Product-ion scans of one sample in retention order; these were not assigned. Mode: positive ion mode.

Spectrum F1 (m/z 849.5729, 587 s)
<peaks>
849.5770	999
847.0951	398
847.5961	246
846.5962	87
826.5788	70
846.0865	67
99.0813	66
845.5970	62
337.1056	59
157.1235	55
223.0615	43
847.5406	35
828.5528	34
351.2376	31
805.5307	31
827.0459	31
845.0893	31
142.9381	29
707.4655	29
814.2914	29
847.0305	29
190.8967	27
</peaks>

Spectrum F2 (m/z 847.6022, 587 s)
<peaks>
844.5775	999
844.0594	885
843.5601	793
845.0939	693
847.5949	648
845.5910	479
827.0627	281
826.5717	234
827.5883	220
846.1017	203
663.7065	189
157.1229	178
233.1689	175
798.0735	164
843.7120	156
807.9865	153
244.1677	147
844.5027	145
703.5610	139
805.5275	120
678.5357	117
229.1364	109
</peaks>

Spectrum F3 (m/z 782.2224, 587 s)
<peaks>
782.2137	999
779.5115	982
157.1227	564
117.0921	530
99.0795	519
305.8796	485
447.2955	469
118.0977	418
583.4051	413
233.1740	402
87.0437	396
737.4988	396
186.1239	391
315.7314	391
779.8898	385
621.4224	379
467.3052	357
81.0348	352
525.3361	352
778.5027	352
555.3708	346
679.4656	346
</peaks>

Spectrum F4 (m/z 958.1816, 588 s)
<peaks>
958.1823	999
87.0440	222
937.1300	218
955.1796	180
679.4646	175
936.6360	167
117.0905	165
795.5446	151
505.3396	140
621.4244	134
955.7028	130
853.5818	111
389.2435	105
954.6887	94
911.6214	90
737.5043	89
503.3139	86
157.1243	85
937.6521	83
956.2026	83
203.1274	82
907.6275	81
</peaks>

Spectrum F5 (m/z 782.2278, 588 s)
<peaks>
782.2226	999
87.0456	795
117.0924	386
233.1712	314
115.0745	303
175.1313	303
737.5095	288
679.4590	280
273.1892	276
779.3445	272
244.1623	265
554.3902	265
780.5230	265
776.8700	261
247.8314	257
255.2312	250
641.4402	246
621.4151	242
390.2523	223
582.3914	220
779.4950	216
159.0904	208
</peaks>

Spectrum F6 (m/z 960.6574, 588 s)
<peaks>
960.6651	999
958.1846	202
958.6877	160
957.6670	149
957.1678	124
936.6411	33
87.0437	25
505.3378	23
937.1391	22
795.5452	22
447.2894	16
958.0827	15
117.0905	15
853.5948	14
680.4625	14
175.1330	14
621.4232	13
737.4999	13
99.0811	12
291.2141	12
873.5933	12
938.1395	12
</peaks>

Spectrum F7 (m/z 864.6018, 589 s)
<peaks>
864.5944	999
861.2480	319
860.5781	253
861.5845	204
860.2584	137
862.1302	132
365.1399	129
87.0446	107
860.9316	105
175.1344	88
862.6335	83
157.1244	77
860.8814	74
190.9012	72
643.0739	66
777.5359	66
806.2286	66
861.9490	66
607.4892	63
832.6315	63
549.0397	60
663.5620	60
</peaks>

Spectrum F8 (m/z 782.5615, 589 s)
<peaks>
87.0429	999
782.5531	988
779.5225	866
780.5719	640
780.2338	618
737.5071	591
621.4154	530
244.1704	502
563.3832	436
780.5104	425
99.0805	419
554.3790	403
467.3046	381
227.1307	375
496.3288	370
738.4937	364
776.2032	337
438.2930	331
273.1874	320
612.4031	320
583.3973	315
</peaks>

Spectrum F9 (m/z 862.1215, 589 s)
<peaks>
860.5818	999
860.2551	783
858.6043	583
859.6047	355
859.6423	298
860.1487	276
859.2711	250
81.0292	209
117.0920	181
287.1880	171
157.1244	168
264.1832	155
190.8996	149
262.1973	149
858.0551	143
728.9995	140
858.9073	140
854.1082	133
380.2534	130
720.6111	130
337.1048	124
784.2246	124
</peaks>

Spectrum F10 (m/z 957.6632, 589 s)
<peaks>
957.6655	999
87.0440	696
936.6416	423
937.1343	404
795.5414	305
955.1828	295
937.6351	198
737.5023	197
853.5908	196
175.1322	182
679.4604	161
955.6873	150
563.3789	147
389.2513	146
505.3359	145
622.4169	145
203.1296	136
145.0840	127
447.2908	127
907.6174	121
621.4106	114
873.5660	108
</peaks>

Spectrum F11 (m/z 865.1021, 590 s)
<peaks>
865.1075	999
863.5723	312
860.9064	271
861.2590	234
862.6304	204
861.9386	137
862.1190	137
365.1382	126
860.5764	97
175.1353	94
157.1201	89
863.1331	89
861.7031	88
862.7084	78
861.8774	72
852.5913	71
861.6379	66
863.2743	66
117.0924	62
255.2289	58
500.9806	58
561.3486	56
</peaks>

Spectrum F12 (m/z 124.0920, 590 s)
<peaks>
116.9717	999
82.0675	612
115.9669	532
107.0615	371
</peaks>

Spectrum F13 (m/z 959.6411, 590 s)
<peaks>
959.6408	999
957.6642	369
957.1620	253
937.1451	85
87.0441	81
936.6461	48
937.6443	39
447.2943	35
955.1872	33
737.4984	30
955.6847	29
621.4183	26
957.0742	24
679.4601	24
956.2052	22
563.3818	20
853.5931	19
117.0898	19
958.0128	17
203.1291	16
957.2797	15
908.6245	14
</peaks>

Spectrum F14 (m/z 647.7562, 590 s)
<peaks>
337.1052	999
647.7614	618
186.1242	191
87.0450	131
447.2991	127
438.2965	120
563.3806	114
175.1332	100
467.3196	99
338.1103	85
646.1160	83
286.8633	81
273.1814	81
645.7696	76
267.1769	72
448.3008	69
409.2645	68
344.9104	68
81.0313	63
117.0869	63
257.1608	61
505.3448	61
</peaks>

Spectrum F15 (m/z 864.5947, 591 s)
<peaks>
864.5906	999
862.6263	137
861.2432	117
860.5897	114
862.1230	114
157.1215	98
860.9237	87
861.6019	84
861.5413	79
861.9054	63
87.0438	55
860.8358	53
861.3174	52
860.2332	50
115.0741	48
823.0888	47
862.2778	46
243.1520	45
814.2134	41
440.0890	40
648.4485	39
435.1919	36
</peaks>

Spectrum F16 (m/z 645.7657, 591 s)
<peaks>
337.1058	999
563.3828	680
273.1839	675
447.2942	626
175.1325	593
331.2039	587
117.0928	571
87.0436	565
267.1756	565
247.8239	549
389.2532	543
438.2825	489
302.2112	461
387.2329	456
409.2714	439
467.3123	428
642.4851	423
81.0326	412
503.3166	401
325.2190	395
603.4034	390
135.1009	368
</peaks>

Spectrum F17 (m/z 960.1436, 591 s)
<peaks>
960.1431	999
957.6608	299
957.1635	251
958.1741	238
937.1389	62
936.6397	58
87.0439	50
956.1865	33
957.3234	26
937.6349	26
958.3122	24
679.4648	21
795.5450	21
313.1946	18
958.5173	18
957.9879	17
117.0945	16
956.9785	16
796.5488	16
955.7076	15
175.1327	15
914.1318	14
</peaks>

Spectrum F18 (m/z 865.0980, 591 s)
<peaks>
865.0989	999
860.9161	249
862.6166	178
861.2391	176
862.1149	149
863.5831	134
861.5807	103
235.1636	88
365.1296	86
861.9222	85
863.1091	81
861.7044	79
861.6489	67
99.0787	66
863.1858	59
861.3961	57
786.0405	46
115.0790	44
175.1356	44
700.4787	44
862.2606	42
258.1764	40
</peaks>

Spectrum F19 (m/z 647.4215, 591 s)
<peaks>
647.4258	999
337.1035	881
233.1715	176
338.1122	165
117.0904	152
447.2890	112
389.2520	107
622.4325	85
267.1716	78
81.0268	75
287.1821	74
505.3278	74
563.3787	69
87.0449	64
438.2941	62
157.1224	61
247.8353	60
645.7874	59
621.4233	58
186.1173	57
99.0814	56
286.8606	55
</peaks>

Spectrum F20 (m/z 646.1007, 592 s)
<peaks>
337.1013	999
117.0903	360
447.2971	248
247.8313	217
313.1964	210
496.3196	194
87.0421	192
438.2825	185
554.8850	174
466.3116	161
175.1327	159
273.1883	154
331.2182	152
409.2825	145
108.0861	136
563.3895	134
621.4110	134
387.2326	125
632.0920	125
646.1047	125
643.9658	123
632.7751	116
</peaks>

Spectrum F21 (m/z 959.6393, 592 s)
<peaks>
959.6413	999
957.6683	329
957.1688	294
87.0433	83
936.6364	73
937.1403	58
937.6414	33
955.6956	26
955.1877	18
258.1613	16
337.1048	16
621.4180	15
914.1237	14
938.1328	14
907.5917	14
956.1936	14
359.2124	14
957.3157	13
447.3319	13
117.0945	12
389.2509	12
457.2809	12
</peaks>

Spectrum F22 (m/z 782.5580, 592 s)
<peaks>
782.5660	999
554.3752	984
779.5071	686
117.0922	621
87.0432	562
175.1336	562
496.3344	477
780.5617	467
583.3889	423
737.5070	417
505.3291	413
780.8943	388
380.2565	378
363.9094	363
561.3611	353
115.0710	333
467.3112	328
525.8489	323
409.2690	313
679.4889	313
438.2620	308
439.2787	303
</peaks>

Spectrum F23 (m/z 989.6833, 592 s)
<peaks>
989.6887	999
987.2076	177
986.7122	154
987.7136	154
175.1368	124
959.6365	111
986.2166	104
679.4778	74
960.6776	74
960.1383	67
186.1242	65
962.1809	65
447.2977	57
241.8976	53
117.0941	52
903.1179	49
966.9818	44
135.1033	43
233.1780	43
337.1043	41
784.5462	41
923.0861	41
</peaks>

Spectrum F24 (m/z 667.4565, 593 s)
<peaks>
667.4545	999
117.0910	101
186.1238	101
87.0451	72
81.0310	60
665.9532	56
664.4572	51
665.8011	48
233.1737	46
244.1680	36
389.2627	36
505.3334	36
273.1845	34
267.1825	33
665.4371	32
248.1644	30
247.1641	28
563.3730	28
215.1459	27
660.1234	27
</peaks>

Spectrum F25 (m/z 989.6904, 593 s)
<peaks>
989.6891	999
987.2089	236
987.7167	114
960.1646	66
986.6859	55
988.0518	55
986.2167	54
81.0318	45
87.0430	45
329.1814	36
938.6776	36
175.1395	35
331.2341	35
487.3324	35
779.8832	33
823.5316	33
902.1017	33
961.2062	32
756.5103	32
81.0680	31
337.1115	31
505.3348	31
</peaks>

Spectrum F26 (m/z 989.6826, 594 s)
<peaks>
989.6867	999
987.7075	123
987.2164	95
986.6942	80
986.1912	65
563.3762	58
679.4620	47
959.6554	47
504.3263	45
313.1959	43
365.1346	35
937.9658	35
87.0453	33
673.5103	33
488.8943	32
254.9053	30
488.2177	30
956.9016	30
737.4945	29
836.5959	28
195.1015	27
903.6481	27
</peaks>

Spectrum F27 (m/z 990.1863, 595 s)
<peaks>
990.1917	999
988.6721	169
987.7101	144
987.2075	126
988.2094	81
99.0801	47
987.8080	43
986.2045	33
986.6929	31
902.0892	27
737.4958	27
337.0984	23
966.1614	23
115.0757	21
380.2471	19
911.6344	19
324.2068	19
712.5231	19
393.8577	18
770.8719	17
960.6597	17
459.3327	16
</peaks>

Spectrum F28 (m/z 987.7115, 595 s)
<peaks>
987.7142	999
986.1733	586
233.1836	460
117.0897	434
737.4988	424
337.1041	340
679.4536	303
966.1708	272
903.1016	251
505.3197	246
853.5869	235
777.5458	225
917.4122	215
959.6365	215
965.6825	215
979.1522	204
982.3337	204
984.7160	204
87.0438	194
99.0756	183
261.0920	178
488.3221	178
</peaks>

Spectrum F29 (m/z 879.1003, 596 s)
<peaks>
879.0984	999
876.6251	298
876.1019	296
877.1280	203
855.6085	150
875.1447	107
875.5878	107
337.1073	103
101.0960	93
389.2508	90
708.4750	80
877.5702	80
478.2053	74
856.0931	72
861.2324	72
876.9742	72
365.1288	68
875.7766	68
599.4794	66
482.9426	64
822.5901	64
175.1408	62
</peaks>

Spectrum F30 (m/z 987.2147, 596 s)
<peaks>
987.2138	999
175.1321	216
621.4164	161
984.7290	151
87.0453	148
505.3393	141
853.6032	138
983.7552	135
233.1688	133
679.4908	133
901.5986	133
966.1533	133
365.1370	125
329.1917	118
273.1815	105
983.9806	95
835.5742	93
116.0880	90
938.3115	90
983.5009	90
117.0900	85
264.1835	85
</peaks>

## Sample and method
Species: Homo sapiens
Instrument: maXis
Material: feces
Project: Danone fermentation study
